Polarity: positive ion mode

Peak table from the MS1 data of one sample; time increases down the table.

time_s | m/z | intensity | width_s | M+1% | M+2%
333 | 256.168 | 5.5e3 | 3 | - | -
334 | 255.945 | 1.2e4 | 4 | - | -
334 | 518.324 | 6.3e3 | 3 | - | -
334 | 288.197 | 9.1e3 | 3 | - | -
334 | 492.307 | 8.0e3 | 9 | 35 | -
335 | 288.200 | 8.9e3 | 3 | - | -
335 | 455.382 | 1.1e4 | 3 | 29 | -
335 | 126.989 | 6.0e3 | 41 | - | -
336 | 426.262 | 6.8e3 | 3 | 26 | -
337 | 175.133 | 8.4e3 | 3 | - | -
337 | 382.313 | 1.6e4 | 3 | - | -
337 | 382.317 | 1.6e4 | 3 | - | -
337 | 552.258 | 1.4e4 | 3 | 27 | -
337 | 149.059 | 6.0e3 | 3 | - | -
338 | 468.529 | 1.1e4 | 2 | - | -
338 | 262.637 | 9.2e3 | 3 | - | -
338 | 490.289 | 2.9e4 | 3 | 21 | -
338 | 295.609 | 7.2e3 | 3 | 36 | -
338 | 477.253 | 5.5e3 | 3 | - | -
338 | 236.640 | 2.3e4 | 3 | 29 | -
338 | 227.633 | 1.2e4 | 3 | - | -
338 | 472.271 | 9.7e3 | 3 | 24 | -
338 | 245.644 | 7.0e3 | 3 | - | -
338 | 383.326 | 5.5e3 | 4 | 27 | -
338 | 237.002 | 5.5e3 | 4 | - | -
339 | 263.201 | 2.3e4 | 3 | 19 | -
339 | 386.362 | 8.9e3 | 3 | 26 | -
339 | 431.245 | 7.9e3 | 3 | 24 | -
339 | 477.248 | 6.2e3 | 2 | - | -
339 | 339.265 | 7.3e3 | 4 | - | -
340 | 786.602 | 5.2e3 | 3 | - | -
340 | 278.641 | 2.0e4 | 3 | - | -
340 | 228.267 | 1.5e4 | 3 | 19 | -
340 | 540.307 | 6.9e3 | 3 | 30 | -
341 | 266.641 | 1.5e4 | 2 | - | -
341 | 542.320 | 6.9e3 | 2 | 38 | -
342 | 255.945 | 1.2e4 | 3 | - | -
342 | 284.292 | 8.4e3 | 2 | - | -
342 | 236.999 | 5.8e3 | 19 | - | -
343 | 300.288 | 1.6e4 | 3 | 20 | -
343 | 322.270 | 7.5e3 | 2 | - | -
344 | 149.060 | 1.1e4 | 3 | - | -
345 | 416.339 | 7.8e3 | 3 | - | -
345 | 278.641 | 5.2e3 | 2 | - | -
345 | 278.638 | 5.6e3 | 3 | - | -
345 | 126.990 | 5.3e3 | 18 | - | -
346 | 512.334 | 6.1e3 | 3 | 27 | -
346 | 454.328 | 2.0e4 | 3 | 22 | -
346 | 242.285 | 1.1e4 | 4 | 19 | -
346 | 393.261 | 8.4e3 | 5 | 24 | 20
346 | 452.274 | 1.8e4 | 3 | 22 | -
346 | 410.264 | 1.2e4 | 3 | 23 | -
346 | 246.639 | 5.5e3 | 4 | - | -
346 | 786.594 | 5.4e3 | 13 | - | -
347 | 325.197 | 7.3e3 | 3 | - | -
348 | 308.614 | 1.7e4 | 10 | 34 | -
348 | 372.310 | 1.2e4 | 3 | - | -
348 | 494.727 | 9.2e3 | 3 | - | -
348 | 579.280 | 9.1e3 | 10 | 31 | -
348 | 300.625 | 7.9e3 | 2 | - | -
348 | 317.112 | 5.6e3 | 10 | - | -
348 | 466.326 | 2.2e4 | 3 | 22 | -
348 | 308.618 | 1.8e4 | 4 | 32 | -
348 | 258.650 | 1.2e4 | 10 | 42 | -
348 | 258.278 | 1.1e4 | 3 | 15 | -
348 | 252.643 | 5.5e3 | 3 | - | -
349 | 304.299 | 1.4e4 | 3 | 22 | -
349 | 432.417 | 5.5e3 | 3 | 31 | -
349 | 432.423 | 5.3e3 | 2 | 32 | -
350 | 255.193 | 2.9e4 | 3 | - | -
350 | 422.264 | 5.4e3 | 3 | 28 | -
350 | 504.304 | 5.3e3 | 4 | 37 | -
350 | 260.638 | 1.1e4 | 4 | 37 | -
351 | 277.236 | 1.2e4 | 3 | 17 | -
351 | 322.293 | 9.6e3 | 3 | 18 | -
351 | 440.276 | 1.3e4 | 5 | 23 | -
351 | 464.312 | 5.2e3 | 3 | 24 | -
351 | 112.978 | 1.5e4 | 260 | - | -
351 | 272.933 | 7.5e3 | 3 | - | -
351 | 256.263 | 7.0e3 | 2 | - | -
351 | 284.292 | 6.0e3 | 3 | 23 | -
352 | 343.244 | 3.1e4 | 3 | 20 | -
352 | 321.263 | 1.8e4 | 3 | - | -
352 | 511.155 | 1.3e4 | 3 | - | -
352 | 325.196 | 8.7e3 | 3 | - | -
352 | 302.305 | 2.0e4 | 3 | 19 | -
352 | 527.132 | 6.9e3 | 4 | 30 | -
352 | 215.092 | 6.0e3 | 36 | - | -
352 | 415.352 | 1.4e4 | 3 | 25 | -
353 | 452.275 | 1.8e4 | 4 | 21 | -
353 | 337.272 | 7.8e3 | 4 | 29 | -
353 | 478.292 | 1.4e4 | 3 | 21 | -
354 | 267.645 | 8.1e3 | 5 | - | -
354 | 476.311 | 8.0e3 | 11 | 26 | -
354 | 568.337 | 6.0e3 | 3 | - | -
354 | 578.276 | 3.2e4 | 10 | - | -
354 | 604.290 | 1.9e4 | 3 | 31 | 8
354 | 275.644 | 1.4e4 | 10 | - | -
354 | 595.265 | 1.1e4 | 10 | 28 | -
354 | 494.727 | 1.0e4 | 3 | - | -
